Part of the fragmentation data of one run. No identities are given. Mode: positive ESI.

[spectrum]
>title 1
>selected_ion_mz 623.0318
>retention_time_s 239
> 623.0316 100
> 558.0142 24
> 541.0099 9
> 540.0038 66
> 478.9875 4
> 477.9843 29
> 475.9900 14
> 457.9748 3
> 455.9846 12
> 415.9646 8
> 413.9724 9
> 395.9596 3
> 393.9629 14
> 351.9514 5
> 331.9441 7
> 289.9328 3

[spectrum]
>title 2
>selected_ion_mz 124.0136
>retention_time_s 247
> 124.0134 100
> 106.0457 14
> 105.9992 7
> 105.0429 19
> 105.0154 6
> 103.0264 20
> 96.0171 25
> 80.0191 89
> 79.0222 16
> 79.0099 10
> 78.0028 44
> 77.0083 6

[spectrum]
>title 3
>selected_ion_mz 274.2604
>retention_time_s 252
> 274.2602 100
> 257.2527 2
> 256.2488 18
> 231.2356 1
> 230.2311 3
> 212.2196 1
> 106.0584 8
> 102.0632 3
> 88.0458 8
> 70.0328 2

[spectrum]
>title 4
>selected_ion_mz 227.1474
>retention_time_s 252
> 212.2184 44
> 203.0409 28
> 183.0085 28
> 156.1521 30
> 154.9819 36
> 140.9994 27
> 136.9628 27
> 135.0927 32
> 131.0574 31
> 129.0606 26
> 121.0748 31
> 118.0487 29
> 111.0886 53
> 105.0162 36
> 97.0726 40
> 83.0536 36
> 81.0399 100
> 71.0174 56

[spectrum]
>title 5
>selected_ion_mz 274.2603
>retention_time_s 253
> 274.2605 100
> 257.2539 2
> 256.2478 17
> 247.0731 1
> 230.2324 3
> 212.2176 1
> 209.0409 1
> 161.1090 1
> 145.0790 1
> 119.0601 1
> 107.0592 1
> 106.0580 11
> 105.0420 1
> 102.0632 6
> 91.0253 1
> 89.0497 1
> 88.0462 10
> 70.0330 4

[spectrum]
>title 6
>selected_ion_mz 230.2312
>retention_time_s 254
> 230.2306 100
> 217.0581 5
> 212.2186 19
> 132.0589 7
> 104.0274 6
> 84.9283 7
> 79.0209 7
> 69.0384 6

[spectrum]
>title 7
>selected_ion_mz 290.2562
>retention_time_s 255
> 290.2557 34
> 272.2447 4
> 244.2379 2
> 243.2357 14
> 242.2320 100
> 228.2169 1
> 151.0887 2
> 122.0552 3
> 118.0603 8
> 89.0517 1
> 88.0461 24
> 74.0282 1

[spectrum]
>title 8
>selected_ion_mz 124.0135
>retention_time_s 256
> 124.0132 100
> 106.0451 5
> 105.0406 10
> 105.0184 8
> 103.0277 11
> 96.8870 5
> 96.0161 17
> 84.9285 5
> 81.0213 6
> 80.0192 80
> 79.0217 9
> 79.0071 6
> 78.0028 31
> 77.0062 16

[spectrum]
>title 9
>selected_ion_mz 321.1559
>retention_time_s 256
> 321.1563 100
> 319.1745 13
> 265.1757 4
> 263.1493 5
> 259.1526 4
> 215.0635 5
> 196.1021 5
> 175.0578 5
> 173.1093 8
> 163.0886 5
> 161.0711 4
> 159.0925 6
> 149.0744 5
> 145.0777 5
> 143.0602 5
> 135.0544 5
> 119.0605 5
> 107.0589 6

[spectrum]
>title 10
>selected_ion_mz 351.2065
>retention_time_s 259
> 351.2037 100
> 349.1616 15
> 335.2053 7
> 333.1985 5
> 333.1707 4
> 331.1493 5
> 313.9439 4
> 287.1915 5
> 257.1749 4
> 207.0973 6
> 205.0832 5
> 183.1267 6
> 151.0876 5
> 149.0729 7
> 147.0937 7
> 95.0557 5
> 93.0398 4
> 81.0378 5

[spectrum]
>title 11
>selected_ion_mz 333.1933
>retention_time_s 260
> 333.1941 100
> 331.1804 8
> 331.1501 9
> 301.1620 6
> 287.0845 8
> 273.1301 7
> 203.0892 7
> 197.0648 8
> 189.0702 6
> 183.0985 6
> 167.0642 7
> 163.0877 7
> 155.0847 7
> 149.1089 8
> 135.0565 7
> 109.0752 11
> 107.0589 9
> 105.0414 14

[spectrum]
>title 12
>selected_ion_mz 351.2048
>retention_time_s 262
> 351.2029 69
> 349.1597 100
> 332.1528 9
> 331.1483 30
> 310.0962 11
> 275.1872 11
> 259.0706 13
> 240.1577 22
> 233.0828 12
> 231.0384 15
> 221.0626 12
> 159.0919 10
> 157.0800 11
> 147.0927 14
> 145.0808 11
> 140.9977 10
> 133.0819 11
> 95.0565 11

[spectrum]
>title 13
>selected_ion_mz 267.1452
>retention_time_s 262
> 265.1657 12
> 251.0814 10
> 171.0770 7
> 161.0741 14
> 159.0965 9
> 151.0498 7
> 138.0405 8
> 137.0347 100
> 135.0927 8
> 135.0572 7
> 131.0591 9
> 125.0351 10
> 109.0745 9
> 109.0374 18
> 95.0567 12
> 93.0418 8
> 91.0250 9
> 81.0390 8

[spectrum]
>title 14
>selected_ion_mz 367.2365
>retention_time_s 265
> 367.2365 100
> 365.2198 41
> 319.1534 3
> 265.1270 2
> 253.0829 2
> 237.7978 2
> 237.0921 3
> 231.0697 3
> 229.0581 4
> 199.0474 3
> 197.1201 3
> 155.0843 3
> 151.0867 5
> 133.0748 3
> 109.0719 2
> 109.0353 2
> 100.0822 3
> 93.0399 3

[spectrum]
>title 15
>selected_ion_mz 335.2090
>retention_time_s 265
> 335.2091 100
> 333.1917 19
> 333.1595 7
> 309.1291 5
> 301.1273 6
> 288.1842 5
> 283.1904 7
> 250.9277 7
> 241.0650 5
> 239.1694 7
> 195.0947 6
> 163.0899 6
> 149.0695 6
> 147.0961 9
> 135.0923 7
> 130.9789 5
> 105.0412 5
> 97.0371 5

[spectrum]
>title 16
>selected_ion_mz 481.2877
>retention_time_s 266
> 481.2878 100
> 479.2723 1
> 301.1284 1

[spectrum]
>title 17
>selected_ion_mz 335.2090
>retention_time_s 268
> 335.2077 100
> 333.1931 26
> 313.1531 4
> 287.1870 4
> 250.9207 3
> 227.1288 3
> 225.0911 6
> 219.0456 3
> 213.1129 3
> 201.1439 3
> 189.0253 4
> 173.0812 3
> 151.0923 3
> 147.0893 3
> 135.0981 3
> 107.0573 4
> 105.0410 4
> 93.0402 5

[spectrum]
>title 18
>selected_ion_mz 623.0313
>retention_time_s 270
> 623.0313 100
> 620.4499 4
> 620.3630 4
> 558.0145 27
> 541.0072 9
> 540.0038 81
> 477.9855 29
> 475.9889 18
> 457.9791 6
> 455.9816 15
> 415.9658 12
> 413.9703 10
> 393.9635 15
> 351.9500 5
> 331.9442 6
> 310.2273 4
> 289.9300 4
> 287.9349 4

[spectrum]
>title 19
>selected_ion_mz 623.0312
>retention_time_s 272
> 623.0306 100
> 620.4509 6
> 558.0150 25
> 541.0079 7
> 540.0039 78
> 478.9842 5
> 477.9839 29
> 475.9891 14
> 455.9819 14
> 437.1889 6
> 415.9665 8
> 413.9709 8
> 393.9636 15
> 351.9507 6
> 331.9442 7
> 311.2312 4
> 310.2261 25
> 289.9307 5

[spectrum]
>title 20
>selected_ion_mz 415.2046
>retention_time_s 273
> 136.0594 2
> 135.0560 17
> 133.0407 3
> 120.0629 10
> 119.0592 100
> 117.0437 2
> 111.0168 1
> 108.0613 1
> 107.0579 11
> 105.0423 1
> 103.0269 1
> 91.0247 4

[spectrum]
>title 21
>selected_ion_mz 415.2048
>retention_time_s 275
> 413.2832 4
> 413.2382 4
> 357.1886 12
> 353.1926 5
> 351.1720 5
> 335.2038 4
> 229.0587 5
> 165.1064 4
> 159.0959 4
> 145.0765 4
> 135.0563 17
> 120.0648 4
> 119.0593 100
> 107.0583 19
> 105.0407 7
> 102.0650 5
> 95.0570 4
> 91.0250 9

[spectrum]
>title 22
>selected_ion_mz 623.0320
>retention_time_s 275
> 623.0311 100
> 620.4526 7
> 558.0158 23
> 541.0013 6
> 540.0035 69
> 477.9835 28
> 475.9895 13
> 455.9830 13
> 415.9646 10
> 413.9691 7
> 393.9637 15
> 351.9506 6
> 336.2132 14
> 335.2093 72
> 331.9438 9
> 310.2238 6
> 289.9286 5
> 155.0828 6

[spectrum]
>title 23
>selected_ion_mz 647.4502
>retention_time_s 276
> 338.2268 3
> 337.2241 22
> 336.2122 19
> 335.2089 100
> 331.1777 2

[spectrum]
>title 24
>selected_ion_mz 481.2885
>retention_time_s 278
> 481.2895 100
> 479.3289 32
> 479.2740 9
> 478.2655 8
> 465.2863 5
> 463.2883 5
> 369.1827 6
> 335.2116 6
> 306.2680 9
> 265.1455 5
> 247.0708 5
> 225.1100 5
> 199.0902 6
> 183.0972 5
> 161.1088 5
> 147.0932 5
> 105.0405 7
> 95.0568 5

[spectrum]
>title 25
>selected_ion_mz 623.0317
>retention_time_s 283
> 623.0311 100
> 558.0151 22
> 541.0060 7
> 540.0030 76
> 477.9827 24
> 475.9905 15
> 455.9830 11
> 415.9663 10
> 413.9710 8
> 393.9639 16
> 373.9536 4
> 353.9454 5
> 351.9497 4
> 331.9424 7
> 289.9308 5

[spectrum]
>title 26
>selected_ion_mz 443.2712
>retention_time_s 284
> 443.2712 100
> 440.2965 8
> 397.2996 4
> 367.1716 3
> 295.2167 3
> 280.2203 3
> 279.2164 21
> 241.1457 4
> 240.1445 17
> 187.0173 13
> 173.0752 4
> 161.0765 3
> 147.0941 3
> 145.0767 3
> 132.0753 4
> 128.0460 10
> 121.0753 3
> 81.0394 8

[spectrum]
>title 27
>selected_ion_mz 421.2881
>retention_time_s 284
> 166.0357 3
> 165.1421 2
> 165.0332 24
> 148.0248 10
> 147.0204 100
> 137.1090 4
> 135.0928 1
> 123.0906 4
> 119.0227 6
> 111.0904 1
> 109.0740 11
> 97.0708 3
> 96.0594 1
> 95.0569 13
> 83.0557 3
> 81.0391 7
> 67.0207 1

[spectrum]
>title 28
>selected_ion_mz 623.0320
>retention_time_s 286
> 623.0309 100
> 558.0148 24
> 541.0078 8
> 540.0034 83
> 478.9861 5
> 477.9850 28
> 475.9896 16
> 457.9800 7
> 455.9842 12
> 415.9658 9
> 413.9714 10
> 393.9633 16
> 373.9574 4
> 353.9453 4
> 351.9511 4
> 331.9430 8
> 289.9312 4

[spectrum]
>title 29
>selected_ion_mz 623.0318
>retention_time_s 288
> 623.0315 100
> 558.0145 21
> 541.0042 8
> 540.0042 78
> 477.9839 29
> 475.9880 16
> 457.9781 4
> 455.9841 16
> 415.9636 9
> 413.9703 9
> 393.9619 12
> 351.9503 8
> 333.9396 4
> 331.9452 8
> 289.9299 4

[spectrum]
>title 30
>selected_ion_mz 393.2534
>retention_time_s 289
> 393.2547 100
> 391.2380 28
> 373.2222 5
> 355.2091 8
> 333.1570 10
> 331.1758 5
> 327.1627 4
> 251.1543 4
> 249.1566 5
> 247.0682 4
> 221.1175 7
> 211.1284 4
> 187.1291 4
> 187.0934 4
> 183.0944 5
> 110.0433 4
> 95.0559 4
> 93.0415 5

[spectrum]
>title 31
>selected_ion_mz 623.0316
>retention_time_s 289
> 623.0316 100
> 558.0147 22
> 541.0072 10
> 540.0034 78
> 539.2096 5
> 477.9850 30
> 475.9875 18
> 455.9832 14
> 453.1676 7
> 415.9661 11
> 413.9718 9
> 393.9613 16
> 367.1268 13
> 351.9510 8
> 331.9429 7
> 289.9312 5
> 281.0859 9
> 155.0471 5

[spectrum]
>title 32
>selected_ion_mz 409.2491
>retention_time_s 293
> 409.2463 7
> 407.3054 7
> 406.3036 11
> 367.1677 11
> 360.3196 5
> 349.1555 5
> 321.1568 9
> 282.1261 13
> 281.1227 100
> 263.1589 3
> 198.1076 3
> 183.0940 3
> 171.0959 3
> 169.0268 16
> 157.0806 3
> 156.0176 14
> 143.0599 4
> 139.0156 3

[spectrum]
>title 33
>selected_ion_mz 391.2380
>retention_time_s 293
> 391.2367 100
> 389.2711 3
> 389.2168 3
> 373.2241 4
> 367.1672 7
> 355.1798 5
> 349.1585 5
> 334.1931 4
> 333.1920 25
> 333.1550 3
> 331.1473 5
> 317.1945 3
> 293.1986 6
> 209.1139 3
> 157.0745 3
> 156.0162 3
> 151.0865 3
> 145.0792 3

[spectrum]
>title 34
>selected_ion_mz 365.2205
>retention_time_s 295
> 365.2203 100
> 363.2415 12
> 363.2000 8
> 343.1706 6
> 333.1926 8
> 325.1556 8
> 307.2220 7
> 307.1381 12
> 303.1858 6
> 207.0791 6
> 195.1200 5
> 161.0737 9
> 149.0359 7
> 147.0925 6
> 147.0245 10
> 145.0748 6
> 131.0603 9
> 107.0557 6

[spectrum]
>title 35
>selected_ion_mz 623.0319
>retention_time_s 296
> 623.0325 100
> 558.0148 24
> 541.0055 8
> 540.0034 81
> 477.9857 30
> 475.9890 16
> 457.9777 7
> 455.9814 16
> 415.9657 11
> 413.9698 10
> 393.9629 12
> 351.9496 4
> 331.9432 8
> 289.9305 6

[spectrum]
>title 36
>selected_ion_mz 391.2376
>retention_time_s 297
> 391.2386 100
> 389.2424 3
> 353.1931 4
> 335.1777 13
> 333.1940 4
> 331.1453 3
> 317.1678 14
> 237.1481 3
> 233.0649 3
> 195.0968 4
> 195.0530 3
> 157.0784 5
> 151.0494 3
> 149.1097 3
> 143.0608 3
> 137.0361 2
> 133.0771 4
> 95.0550 6

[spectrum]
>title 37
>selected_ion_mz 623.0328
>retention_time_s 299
> 623.0314 100
> 558.0157 25
> 541.0066 7
> 540.0028 80
> 477.9857 25
> 475.9889 16
> 457.9760 4
> 455.9819 15
> 415.9660 9
> 413.9694 9
> 393.9632 18
> 353.9448 4
> 351.9519 7
> 331.9424 7
> 289.9331 4

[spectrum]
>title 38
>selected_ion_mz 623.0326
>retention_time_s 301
> 623.0322 100
> 558.0155 22
> 541.0052 10
> 540.0027 67
> 477.9840 26
> 475.9893 13
> 457.9792 4
> 455.9830 10
> 415.9660 9
> 413.9684 7
> 393.9626 13
> 353.9445 3
> 351.9489 3
> 331.9441 6
> 289.9302 4

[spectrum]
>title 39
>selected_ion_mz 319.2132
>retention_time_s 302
> 319.2142 100
> 317.1668 69
> 301.2001 41
> 271.1948 13
> 265.1642 18
> 183.0934 9
> 179.1219 30
> 164.9863 11
> 160.9909 9
> 146.9725 10
> 135.0556 10
> 133.0766 13
> 128.9613 16
> 123.0546 17
> 110.9492 26
> 109.0741 9
> 95.0558 10
> 83.0557 12

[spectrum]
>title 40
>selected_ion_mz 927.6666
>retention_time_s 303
> 633.4294 3
> 632.4274 14
> 631.4245 31
> 614.4169 13
> 613.4134 32
> 597.4079 5
> 596.4055 20
> 595.4032 50
> 372.2042 3
> 371.2018 17
> 355.1961 3
> 354.1944 20
> 353.1905 100
> 341.1966 25
> 336.1832 17
> 335.1790 89
> 318.1718 5
> 317.1679 26

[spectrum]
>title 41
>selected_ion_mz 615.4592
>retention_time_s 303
> 321.2195 3
> 320.2164 20
> 319.2131 100
> 302.2053 3
> 301.2018 15

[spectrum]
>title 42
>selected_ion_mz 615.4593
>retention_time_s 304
> 613.4180 2
> 613.3854 2
> 612.3621 1
> 473.1920 1
> 337.2086 1
> 335.1812 2
> 321.2216 3
> 320.2166 21
> 319.2133 100
> 317.1964 3
> 302.2059 4
> 301.2027 14
> 299.1891 1
> 253.1824 1

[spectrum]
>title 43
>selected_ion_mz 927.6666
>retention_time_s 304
> 925.5266 14
> 629.3648 9
> 613.4127 12
> 595.3983 18
> 483.3034 15
> 473.1949 15
> 467.3147 8
> 458.2312 44
> 457.2273 100
> 453.3337 12
> 452.3255 14
> 371.1960 9
> 353.1928 45
> 341.1983 15
> 337.2621 21
> 336.1816 9
> 335.1818 43
> 317.1667 18

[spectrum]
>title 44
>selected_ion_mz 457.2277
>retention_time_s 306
> 457.2271 100
> 439.2134 14
> 437.2634 7
> 377.2542 14
> 359.2465 7
> 338.2666 17
> 337.2637 61
> 335.1812 9
> 299.1521 7
> 199.0943 8
> 194.9833 47
> 159.0944 9
> 133.0773 9
> 120.9396 12
> 107.0575 11
> 105.0418 10
> 95.0571 12
> 81.0399 7

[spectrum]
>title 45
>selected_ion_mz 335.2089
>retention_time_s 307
> 335.2077 23
> 333.1644 15
> 317.1651 10
> 295.2318 12
> 294.2298 100
> 276.2189 39
> 269.0914 9
> 251.0820 9
> 248.1191 9
> 247.1149 70
> 207.0816 30
> 175.0879 9
> 163.0884 9
> 147.0946 9
> 119.0597 9
> 109.0737 8
> 107.0565 8
> 81.0383 9

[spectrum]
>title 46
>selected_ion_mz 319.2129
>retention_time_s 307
> 319.2120 9
> 317.1966 38
> 301.2060 5
> 265.1657 22
> 205.1408 6
> 193.1400 4
> 179.1228 100
> 147.0938 6
> 135.0563 10
> 133.0757 5
> 131.0615 4
> 123.0542 28
> 121.0750 4
> 109.0742 7
> 109.0360 8
> 107.0559 6
> 81.0390 9
> 79.0234 4

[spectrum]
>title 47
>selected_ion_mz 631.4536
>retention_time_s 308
> 369.1852 2
> 353.1923 1
> 351.1752 2
> 339.1814 4
> 336.2112 2
> 335.2086 10
> 333.1647 1
> 321.2260 1
> 320.2158 2
> 319.2116 10
> 318.2011 20
> 317.1973 100
> 301.2008 2
> 247.1165 1
> 208.0853 3
> 207.0809 25
> 175.0887 1

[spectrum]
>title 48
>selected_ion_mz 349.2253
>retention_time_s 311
> 349.2258 100
> 347.2172 4
> 347.1903 4
> 333.1603 5
> 329.2152 4
> 240.1425 4
> 235.1149 3
> 209.0957 3
> 203.0919 5
> 159.0900 3
> 137.0357 3
> 136.0932 3
> 133.0776 5
> 131.0613 3
> 107.0552 5
> 105.0407 4
> 95.0576 4
> 93.0401 3

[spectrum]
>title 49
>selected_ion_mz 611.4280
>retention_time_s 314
> 609.3779 3
> 609.3217 1
> 608.3918 2
> 378.3144 3
> 377.3133 15
> 319.2075 4
> 318.2015 19
> 317.1973 100
> 300.1947 1
> 299.1886 2
> 277.2029 1
> 269.1726 2
> 253.1788 1
> 251.1621 3
> 195.0940 1
> 171.0932 1
> 159.0956 2
> 157.0796 2

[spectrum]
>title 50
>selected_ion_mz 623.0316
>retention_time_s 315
> 623.0319 100
> 558.0153 26
> 541.0092 10
> 540.0035 85
> 478.9893 5
> 477.9850 25
> 475.9903 14
> 455.9825 13
> 415.9638 14
> 413.9731 11
> 393.9622 17
> 369.1868 7
> 351.9528 5
> 331.9431 8
> 317.1968 6
> 287.9355 4

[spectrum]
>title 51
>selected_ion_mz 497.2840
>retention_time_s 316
> 497.2836 100
> 495.3157 5
> 495.2797 3
> 479.3473 2
> 479.3116 2
> 479.2747 2
> 453.2921 2
> 410.2928 4
> 409.2848 14
> 393.2893 2
> 373.2143 2
> 372.2139 12
> 371.2110 51
> 354.2048 3
> 353.2000 10
> 326.2083 2
> 325.2048 8
> 229.0675 2

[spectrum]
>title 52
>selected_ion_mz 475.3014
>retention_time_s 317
> 473.3221 8
> 456.3653 20
> 329.2385 8
> 303.2193 21
> 237.1344 11
> 236.1327 100
> 215.1233 12
> 189.0706 9
> 180.0881 14
> 179.0856 83
> 161.0734 15
> 157.0765 8
> 149.0715 7
> 147.0938 8
> 145.0768 11
> 144.0770 8
> 119.0580 8
> 69.0374 10

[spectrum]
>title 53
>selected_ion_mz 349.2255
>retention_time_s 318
> 349.2266 100
> 347.2499 5
> 347.2057 10
> 347.1602 8
> 319.1611 4
> 229.1067 5
> 173.0770 4
> 171.0997 11
> 157.0758 6
> 151.0892 5
> 133.0775 9

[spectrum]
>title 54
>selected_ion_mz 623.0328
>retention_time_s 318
> 623.0323 100
> 558.0141 26
> 541.0079 8
> 540.0050 75
> 477.9852 28
> 475.9900 17
> 457.9805 4
> 455.9827 12
> 415.9682 11
> 413.9692 9
> 393.9630 14
> 353.9463 4
> 351.9488 4
> 331.9427 6
> 289.9279 5

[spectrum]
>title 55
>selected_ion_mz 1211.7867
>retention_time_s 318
> 1211.7883 100
> 1209.7242 3
> 838.2311 3
> 823.2432 3
> 822.2388 6
> 821.2413 12
> 739.4454 2
> 671.3789 2
> 664.6727 2
> 611.3536 2
> 499.2966 3
> 483.3132 6
> 393.3029 3
> 345.0184 2
> 269.1761 2
> 229.1257 2
> 215.1256 2
> 184.0568 2

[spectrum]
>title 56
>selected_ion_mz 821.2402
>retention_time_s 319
> 821.2402 100
> 705.2026 7
> 704.1998 28
> 703.1957 56
> 586.1534 4
> 585.1505 10
> 427.1107 2
> 400.1194 6
> 399.1155 6
> 322.0678 2
> 321.0653 3
> 311.0696 10
> 310.0673 51
> 309.0640 90
> 292.0566 7
> 291.0521 14
> 215.0162 2
> 91.0247 5

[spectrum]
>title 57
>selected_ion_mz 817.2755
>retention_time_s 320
> 817.2864 1
> 704.1996 3
> 703.1965 9
> 585.1520 1
> 564.1705 1
> 563.1680 3
> 427.1108 3
> 400.1187 4
> 399.1152 14
> 321.0642 4
> 311.0701 3
> 310.0674 19
> 309.0641 100
> 308.0558 1
> 292.0556 3
> 291.0525 14
> 215.0165 2
> 91.0247 5

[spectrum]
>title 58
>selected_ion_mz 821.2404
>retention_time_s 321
> 821.2399 100
> 705.2031 10
> 704.1987 34
> 703.1951 73
> 586.1547 5
> 585.1530 13
> 524.3149 4
> 523.3119 10
> 400.1187 5
> 399.1173 5
> 341.1959 2
> 311.0703 8
> 310.0675 36
> 309.0639 68
> 292.0557 5
> 291.0527 12
> 215.0161 3
> 91.0248 5

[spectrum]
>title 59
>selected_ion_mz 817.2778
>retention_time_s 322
> 704.2040 6
> 703.1961 18
> 585.1479 4
> 523.3102 10
> 519.2706 4
> 465.2916 5
> 400.1176 4
> 399.1150 13
> 341.1962 5
> 321.0635 3
> 319.2132 4
> 311.0696 6
> 310.0682 21
> 309.0635 100
> 292.0564 4
> 291.0526 15
> 184.0537 3
> 91.0252 7

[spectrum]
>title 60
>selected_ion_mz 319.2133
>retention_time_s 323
> 319.2114 100
> 317.1973 13
> 317.1662 6
> 243.0857 7
> 203.0520 6
> 179.1209 5
> 163.0883 6
> 161.1116 5
> 161.0742 7
> 149.0744 7
> 147.0928 5
> 147.0565 5
> 123.0549 8
> 121.0362 8
> 109.0725 9
> 105.0465 7
> 95.0560 5
> 67.0220 5

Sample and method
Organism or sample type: Clitopilus hobsonii
Acquired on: impact HD
This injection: setting: wild collected, mushroom festival, rural; material: mushroom fruiting body tissue; extract: methanol
Project: Mount Pisgah Mushrooms 2019 Samples
Accession: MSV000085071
